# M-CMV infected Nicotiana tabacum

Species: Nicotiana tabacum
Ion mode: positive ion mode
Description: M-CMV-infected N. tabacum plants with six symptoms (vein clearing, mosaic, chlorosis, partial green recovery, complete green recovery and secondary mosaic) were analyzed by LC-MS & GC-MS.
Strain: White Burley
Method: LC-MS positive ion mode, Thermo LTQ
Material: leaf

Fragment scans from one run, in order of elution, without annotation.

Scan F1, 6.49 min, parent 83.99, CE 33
83.78 100

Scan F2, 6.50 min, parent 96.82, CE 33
95.86 54
97.00 100

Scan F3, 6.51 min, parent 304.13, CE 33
111.01 2
199.04 18
270.75 1
271.98 2
285.71 6
286.87 100

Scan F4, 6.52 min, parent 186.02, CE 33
81.88 2
94.96 2
109.87 31
110.97 4
121.03 2
123.17 3
125.04 4
126.19 2
130.19 2
138.00 6
138.98 21
139.87 4
141.01 2
141.95 2
142.93 5
149.10 7
150.07 7
151.02 10
153.31 43
153.98 91
157.05 25
158.09 8
166.98 88
168.12 81
168.97 100
169.91 6
171.77 19
186.34 1

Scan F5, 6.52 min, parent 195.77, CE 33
163.78 100
177.07 3
178.02 2
181.75 5

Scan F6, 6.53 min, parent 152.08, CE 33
88.99 2
105.00 1
106.91 3
108.88 2
120.01 1
123.06 77
124.06 14
125.01 3
132.15 2
132.94 10
134.30 17
134.96 100
152.09 13

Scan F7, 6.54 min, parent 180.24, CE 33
123.08 2
131.94 9
133.00 79
133.91 100
134.95 22
135.97 1
136.97 1
145.07 1
146.80 2
147.99 4
151.06 3
152.12 2
153.15 1
161.00 7
162.06 10
163.01 75
180.05 2

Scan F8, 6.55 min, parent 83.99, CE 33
83.89 100

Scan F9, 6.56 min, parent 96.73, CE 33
78.99 1
96.85 100

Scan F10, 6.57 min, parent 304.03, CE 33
110.90 2
199.08 18
271.00 1
271.98 1
285.23 3
286.70 100

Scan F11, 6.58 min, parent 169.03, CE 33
108.92 2
121.95 9
123.11 6
125.00 1
132.03 1
132.93 1
135.85 1
136.89 7
139.97 10
140.98 100
150.05 11
151.00 33
152.00 10

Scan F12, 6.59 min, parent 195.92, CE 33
163.88 100
177.20 3
181.53 4

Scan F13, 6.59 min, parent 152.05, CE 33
88.99 2
105.06 1
106.97 2
108.98 2
120.04 2
123.05 65
123.98 11
124.90 1
131.93 2
132.89 12
134.10 8
134.92 100
152.02 9

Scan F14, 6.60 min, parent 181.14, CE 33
131.94 6
133.01 68
134.03 100
134.98 27
136.08 2
148.90 10
152.01 1
153.05 1
161.06 3
161.99 6
163.01 32
164.13 4

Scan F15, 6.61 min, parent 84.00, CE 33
83.05 3
83.87 100

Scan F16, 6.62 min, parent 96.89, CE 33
95.84 46
96.91 100

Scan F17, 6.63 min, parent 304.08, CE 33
111.10 2
199.10 19
270.93 1
272.00 2
285.24 2
286.30 14
286.95 100

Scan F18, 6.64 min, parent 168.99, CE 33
109.03 1
121.94 7
123.03 6
125.00 1
132.04 1
133.05 1
136.19 2
136.95 4
139.97 9
141.02 100
149.93 11
150.91 32
152.02 9

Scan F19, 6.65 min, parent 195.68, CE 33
163.88 100
177.05 5
178.06 2
179.11 1
181.22 1
181.94 4

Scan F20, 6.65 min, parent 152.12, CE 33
89.00 2
106.96 2
109.00 2
119.93 1
122.99 53
124.05 9
125.08 3
131.90 1
132.96 8
134.80 100
152.09 7

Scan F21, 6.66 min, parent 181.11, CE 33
131.98 5
132.99 67
134.00 100
134.99 25
135.99 2
145.01 1
148.90 12
152.38 1
160.92 3
161.94 7
162.99 42
163.99 5

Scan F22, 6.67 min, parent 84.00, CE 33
82.90 2
83.83 100

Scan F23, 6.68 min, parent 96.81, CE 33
68.95 1
96.86 100

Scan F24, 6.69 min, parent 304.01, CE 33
110.99 2
199.18 22
270.95 1
272.03 1
285.28 3
286.33 16
286.96 100

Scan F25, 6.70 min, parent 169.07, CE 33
108.80 2
121.92 9
123.06 6
124.84 1
126.90 1
131.94 1
133.02 2
135.92 1
136.88 5
140.02 8
141.06 100
150.02 11
151.01 31
151.98 11

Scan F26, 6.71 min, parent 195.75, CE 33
163.80 100
177.08 5
178.13 3
179.15 1
181.61 4

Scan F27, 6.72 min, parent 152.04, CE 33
89.08 2
105.00 2
106.94 3
109.01 2
119.71 3
120.90 1
122.89 68
123.93 14
125.01 3
131.89 1
132.87 16
134.19 13
134.89 100
150.07 1
152.02 10

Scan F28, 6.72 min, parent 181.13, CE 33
132.07 6
133.05 67
134.03 100
135.09 26
136.09 2
148.97 13
152.02 2
153.14 1
160.85 2
162.17 9
163.07 35
164.16 4
181.08 1

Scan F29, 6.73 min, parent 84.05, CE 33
83.06 3
83.87 100

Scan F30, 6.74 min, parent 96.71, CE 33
68.94 1
77.92 1
78.86 1
96.84 100

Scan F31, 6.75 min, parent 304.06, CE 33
111.05 2
198.55 2
199.18 16
284.99 1
286.80 100

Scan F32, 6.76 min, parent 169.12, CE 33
108.89 1
122.01 6
123.10 5
125.03 1
131.90 1
132.91 1
136.80 5
140.00 8
141.00 100
150.01 9
151.01 27
152.05 10

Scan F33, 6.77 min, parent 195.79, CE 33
162.93 9
163.87 100
167.07 1
177.16 8
178.07 3
179.02 2
181.09 1
181.73 5

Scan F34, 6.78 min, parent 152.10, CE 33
88.99 2
105.10 1
107.01 2
108.93 2
119.92 2
121.02 2
123.02 66
123.99 13
125.12 3
132.79 14
134.91 100
135.85 1
152.18 10

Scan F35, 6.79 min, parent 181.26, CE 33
132.02 4
133.01 60
133.93 100
134.98 34
136.04 4
148.85 11
151.98 2
152.97 2
160.83 2
161.91 7
163.01 22
164.05 6

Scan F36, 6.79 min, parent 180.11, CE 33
73.97 1
121.02 1
123.03 5
132.12 15
133.08 94
134.01 99
135.06 24
135.96 2
136.99 2
145.02 4
146.84 8
148.01 5
150.97 7
151.94 3
153.17 2
160.98 13
162.19 23
163.05 100
165.09 1
180.08 3

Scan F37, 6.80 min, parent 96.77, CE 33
78.88 2
96.87 100

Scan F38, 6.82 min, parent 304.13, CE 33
111.06 1
199.05 17
271.97 1
285.85 8
286.79 100

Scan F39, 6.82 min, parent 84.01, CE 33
82.78 3
83.77 100

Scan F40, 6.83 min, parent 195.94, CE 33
163.19 15
163.92 100
167.05 2
177.08 11
178.04 6
179.05 3
181.16 3
181.92 3

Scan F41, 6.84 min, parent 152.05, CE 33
89.00 2
94.94 1
104.86 1
106.98 3
108.98 2
119.93 2
120.94 1
123.03 67
124.04 13
124.99 3
132.00 1
132.91 15
134.01 10
134.86 100
152.08 11

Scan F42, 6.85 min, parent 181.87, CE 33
133.07 48
134.06 100
135.02 39
136.02 5
148.93 6
149.98 2
152.99 1
161.03 2
162.00 4
163.15 9
164.06 10
165.02 3
180.06 1

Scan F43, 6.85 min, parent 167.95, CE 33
80.99 2
83.89 8
84.90 3
97.00 2
104.77 2
106.99 3
108.97 2
110.93 2
117.01 3
121.00 82
122.02 45
123.03 10
124.11 2
125.03 5
125.97 3
129.96 4
131.04 7
131.92 4
134.76 42
136.01 7
139.00 27
139.94 45
140.99 2
149.00 57
149.88 100
151.14 74
152.78 3
167.95 5

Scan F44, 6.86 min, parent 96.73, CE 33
68.99 1
78.92 4
96.88 100

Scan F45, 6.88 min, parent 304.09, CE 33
111.08 2
199.14 23
285.12 3
286.35 23
286.97 100

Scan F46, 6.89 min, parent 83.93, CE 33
54.93 1
83.80 100

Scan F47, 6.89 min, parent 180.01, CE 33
107.10 1
119.00 1
122.93 4
132.06 18
132.99 56
134.02 50
134.99 14
136.04 2
137.13 2
145.06 2
146.98 8
147.98 3
149.85 2
151.02 10
152.03 4
161.02 15
162.08 26
163.11 100
164.33 1
180.07 2

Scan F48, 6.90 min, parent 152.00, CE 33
88.89 2
105.01 1
106.09 1
106.89 2
109.01 3
119.98 2
121.11 1
123.03 70
124.02 14
124.91 2
131.93 1
132.88 20
134.04 10
135.00 100
151.98 13

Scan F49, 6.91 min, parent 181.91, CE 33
132.98 48
134.01 100
134.94 38
135.96 5
148.97 4
150.05 1
160.90 2
161.88 4
163.01 6
163.92 12
164.93 4

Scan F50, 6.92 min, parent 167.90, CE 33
83.85 6
84.94 1
96.98 1
104.92 1
106.96 2
108.89 1
110.71 2
117.03 2
118.04 2
118.91 1
120.01 2
120.84 65
121.97 36
123.01 7
125.00 3
126.00 1
130.02 4
130.97 5
132.00 3
134.90 17
136.13 2
137.12 1
138.83 20
140.05 36
148.91 42
149.89 100
150.95 49
168.02 2

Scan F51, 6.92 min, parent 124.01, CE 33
56.96 2
67.72 7
78.91 2
80.94 1
94.79 3
104.98 1
105.91 5
106.85 100
124.00 71
